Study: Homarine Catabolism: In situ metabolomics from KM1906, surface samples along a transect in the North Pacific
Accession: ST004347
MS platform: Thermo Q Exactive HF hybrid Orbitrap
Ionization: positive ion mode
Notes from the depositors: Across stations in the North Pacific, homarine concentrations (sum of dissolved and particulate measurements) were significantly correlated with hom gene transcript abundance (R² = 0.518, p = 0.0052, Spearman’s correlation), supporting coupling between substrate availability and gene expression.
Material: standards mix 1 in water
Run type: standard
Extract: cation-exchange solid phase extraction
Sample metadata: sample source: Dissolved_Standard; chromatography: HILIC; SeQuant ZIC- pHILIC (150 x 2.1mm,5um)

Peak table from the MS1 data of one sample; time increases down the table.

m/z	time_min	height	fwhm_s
85.052	16.43	3.5e4	13
84.056	16.43	3.4e4	29
137.057	16.43	3.0e4	5
69.045	16.43	2.9e4	30
113.046	16.43	2.1e4	17
97.051	16.43	1.8e4	22
502.881	16.45	2.0e4	74
473.113	16.46	2.0e4	141
144.081	16.46	1.7e4	10
110.061	16.48	2.0e4	16
102.067	16.48	1.9e4	109
369.135	16.48	1.9e4	27
473.898	16.48	1.7e4	39
462.147	16.48	1.7e4	48
479.863	16.49	2.3e4	38
170.154	16.49	1.6e4	64
162.907	16.51	3.8e4	77
181.122	16.51	2.0e4	132
552.872	16.51	2.0e4	115
128.144	16.51	1.9e4	35
362.929	16.51	1.8e4	15
227.234	16.51	1.7e4	27
107.967	16.53	2.2e4	111
122.097	16.53	2.0e4	35
70.041	16.54	1.9e4	22
108.045	16.54	1.6e4	12
321.914	16.56	2.3e4	129
94.046	16.56	1.7e4	6
124.041	16.57	2.8e4	10
265.177	16.57	1.9e4	61
381.881	16.57	1.8e4	43
78.956	16.59	3.8e4	100
148.112	16.59	1.7e4	16
129.077	16.60	4.8e4	4
240.884	16.60	2.0e4	72
123.117	16.60	1.6e4	41
184.889	16.62	4.6e4	91
344.892	16.62	2.7e4	34
333.056	16.62	2.1e4	54
89.080	16.62	1.9e4	51
382.877	16.64	5.2e4	148
85.077	16.65	2.5e4	65
404.859	16.67	1.8e4	106
189.114	16.68	1.8e4	48
244.933	16.70	3.0e4	83
129.957	16.70	2.1e4	79
261.121	16.70	1.6e4	107
100.113	16.76	1.1e5	162
456.883	16.81	2.3e4	8
506.853	16.81	2.0e4	46
380.899	16.81	1.7e4	22
230.175	16.81	1.7e4	12
240.919	16.82	4.2e4	101
77.039	16.82	4.0e4	38
300.977	16.84	1.7e4	68
129.077	16.85	4.0e4	7
304.937	16.85	1.8e4	70
304.900	16.87	3.1e4	118
198.185	16.89	2.1e4	129
379.902	16.89	1.8e4	58
100.040	16.90	1.8e4	46
300.928	16.95	1.9e4	13
124.041	16.98	3.3e4	60
401.888	17.01	4.7e4	150
536.864	17.01	2.0e4	78
475.894	17.01	1.9e4	16
273.960	17.01	1.8e4	71
212.936	17.01	1.6e4	65
250.892	17.06	1.7e4	7
246.099	17.09	2.1e4	102
202.934	17.10	2.0e4	89
129.077	17.12	4.2e4	13
311.945	17.14	2.2e4	97
453.881	17.14	1.8e4	48
242.907	17.15	2.6e4	25
296.918	17.17	2.4e4	37
315.921	17.17	2.2e4	40
165.068	17.17	1.9e4	104
168.946	17.18	1.1e5	150
96.958	17.18	7.8e4	156
120.973	17.18	5.1e4	92
129.077	17.18	4.3e4	13
370.983	17.18	2.6e4	37
186.912	17.18	2.0e4	50
422.870	17.20	4.3e4	145
378.902	17.20	3.8e4	92
178.123	17.20	1.7e4	46
203.956	17.21	7.0e4	174
482.837	17.21	2.1e4	93
362.929	17.21	1.8e4	53
227.234	17.21	1.6e4	16
234.918	17.23	9.2e4	90
274.944	17.23	1.7e4	56
233.968	17.24	1.8e4	50
140.959	17.26	4.8e4	177
338.870	17.26	1.7e4	74
373.946	17.28	2.4e4	60
122.007	17.29	5.8e4	176
300.885	17.29	4.6e4	98
440.906	17.29	1.9e4	115
278.903	17.31	8.5e4	172
218.936	17.31	6.5e4	178
375.938	17.31	6.3e4	88
438.843	17.31	2.4e4	46
280.984	17.31	2.0e4	80
214.906	17.31	1.7e4	84
136.950	17.34	5.8e4	100
186.944	17.34	5.6e4	105
275.928	17.34	2.3e4	59
250.892	17.35	1.9e4	15
153.091	17.37	1.7e4	26
137.984	17.38	1.1e5	195
144.928	17.38	1.1e5	176
402.885	17.38	3.0e4	8
280.900	17.38	2.1e4	38
308.886	17.38	1.7e4	29
374.904	17.42	5.0e4	54
502.881	17.46	2.0e4	39
220.926	17.48	4.8e4	95
230.916	17.48	2.3e4	33
226.937	17.48	1.9e4	44
469.115	17.48	1.7e4	22
356.881	17.49	3.5e4	81
274.910	17.49	3.3e4	82
313.984	17.49	1.9e4	41
475.894	17.49	1.7e4	16
351.938	17.51	4.8e4	82
164.930	17.53	5.4e4	100
268.893	17.53	4.7e4	87
346.982	17.53	3.8e4	32
172.116	17.53	1.8e4	40
142.948	17.54	7.2e4	106
277.099	17.54	2.1e4	23
256.984	17.54	2.1e4	38
106.972	17.54	2.1e4	102
137.984	17.56	1.0e5	16
418.894	17.56	3.7e4	80
208.935	17.56	2.2e4	36
452.881	17.57	6.6e4	88
279.903	17.57	1.8e4	25
186.953	17.60	2.4e4	37
274.894	17.63	2.1e4	94
412.889	17.63	1.8e4	55
130.061	17.67	1.9e4	112
252.046	17.67	1.7e4	48
363.047	17.67	1.7e4	10
112.062	17.68	9.5e4	22
85.052	17.68	4.1e4	19
96.056	17.68	4.0e4	26
129.103	17.68	3.5e4	17
159.022	17.68	2.4e4	5
91.051	17.68	1.8e4	55
231.070	17.70	7.1e4	14
77.039	17.70	4.0e4	51
297.042	17.70	2.9e4	16
266.079	17.70	2.2e4	13
135.067	17.70	2.0e4	39
137.057	17.70	1.8e4	7
331.017	17.70	1.7e4	12
209.075	17.70	1.7e4	16
283.019	17.70	1.6e4	9
226.087	17.71	1.7e4	14
141.091	17.71	1.7e4	14
213.078	17.73	2.4e4	30
112.087	17.74	2.0e4	8
70.041	17.76	2.2e4	11
123.117	17.76	1.7e4	44
100.113	17.77	1.0e5	35
170.154	17.77	2.0e4	71
480.818	17.79	2.6e4	29
73.066	17.79	2.1e4	75
94.046	17.80	1.7e4	50
77.039	17.82	5.3e4	29
452.958	17.82	3.3e4	18
124.051	17.82	3.3e4	12
384.403	17.82	2.7e4	14
67.042	17.82	2.4e4	43
97.065	17.82	2.2e4	51
562.810	17.82	1.7e4	7
387.012	17.84	9.4e4	16
362.848	17.84	9.1e4	22
626.911	17.84	2.0e4	7
181.123	17.84	2.0e4	24
285.964	17.85	8.1e4	18
430.976	17.85	7.5e4	19
344.929	17.85	4.4e4	18
808.633	17.85	3.3e4	10
520.356	17.85	2.9e4	15
302.991	17.85	2.5e4	12
89.080	17.85	2.3e4	35
492.324	17.85	2.2e4	49
113.060	17.85	2.1e4	21
404.871	17.85	1.9e4	18
337.891	17.85	1.7e4	9
300.844	17.87	6.4e4	18
226.180	17.87	5.2e4	69
648.893	17.87	5.0e4	12
366.911	17.87	3.7e4	17
542.890	17.87	3.6e4	13
788.811	17.87	2.8e4	9
